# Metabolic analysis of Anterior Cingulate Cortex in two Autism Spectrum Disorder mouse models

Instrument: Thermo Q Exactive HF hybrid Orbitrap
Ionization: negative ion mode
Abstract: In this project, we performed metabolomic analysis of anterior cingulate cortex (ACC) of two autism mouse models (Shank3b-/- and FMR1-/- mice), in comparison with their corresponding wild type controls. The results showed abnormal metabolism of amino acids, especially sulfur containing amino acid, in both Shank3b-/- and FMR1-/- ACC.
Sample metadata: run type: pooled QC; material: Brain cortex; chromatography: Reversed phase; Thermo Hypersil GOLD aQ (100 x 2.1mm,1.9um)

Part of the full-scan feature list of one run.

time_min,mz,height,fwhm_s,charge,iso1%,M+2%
16.54,445.2405,1.4e5,34,1,36,-
16.56,928.4731,1.4e5,29,-,-,-
16.58,776.5627,7.3e5,11,1,53,-
16.58,768.5587,1.9e5,11,1,43,-
16.58,268.0136,1.1e5,34,-,-,-
16.59,351.3275,4.1e5,10,1,26,-
16.59,833.5199,2.4e5,21,-,-,-
16.59,343.1411,1.6e5,29,-,-,-
16.59,938.4856,1.4e5,25,-,-,-
16.59,115.8987,1.3e5,18,-,-,-
16.61,769.5051,6.9e5,18,1,46,15
16.61,118.9247,5.6e5,30,-,-,-
16.61,101.9439,1.3e5,27,-,-,-
16.61,101.9997,1.2e5,29,-,-,-
16.61,872.6419,1.2e5,16,1,54,-
16.64,832.5159,4.2e5,24,-,-,-
16.64,928.9742,1.7e5,19,-,-,-
16.64,938.9891,1.6e5,25,2,56,-
16.64,894.6282,1.2e5,13,1,71,-
16.66,787.6001,9.1e5,10,1,46,-
16.67,883.5372,1.3e6,25,1,54,16
16.67,645.4523,1.4e5,10,1,46,-
16.67,280.0335,1.1e5,40,-,-,-
16.69,918.9866,7.7e5,27,-,-,-
16.69,865.5074,3.8e5,17,1,60,-
16.69,806.5580,3.3e5,10,1,47,-
16.69,801.9445,2.8e5,23,2,85,-
16.69,771.9336,2.3e5,26,2,82,-
16.69,324.0407,1.3e5,47,-,-,-
16.70,832.5730,3.6e5,18,1,50,-
16.70,339.3277,3.2e5,15,1,27,-
16.70,216.8544,2.5e5,20,-,-,-
16.70,444.2440,1.8e5,30,-,-,-
16.70,906.5905,1.4e5,9,1,60,-
16.70,163.8409,1.2e5,15,-,-,-
16.72,844.5158,1.1e5,8,1,50,-
16.73,856.5739,4.8e5,9,1,54,21
16.73,812.5480,1.3e5,12,1,47,-
16.75,726.5472,4.2e5,12,1,43,-
16.75,165.8379,1.1e5,15,-,-,-
16.75,868.6898,1.1e5,11,1,60,-
16.76,826.5631,3.0e5,9,-,-,-
16.76,365.3433,1.1e5,10,-,-,-
16.80,922.5818,1.5e5,11,1,48,-
16.80,827.5670,1.5e5,10,-,-,-
16.83,262.0312,1.7e5,3,-,-,-
16.89,219.0235,1.7e5,5,-,-,-
16.95,263.0451,1.2e5,5,-,-,-
16.96,263.0289,3.2e5,7,-,-,-
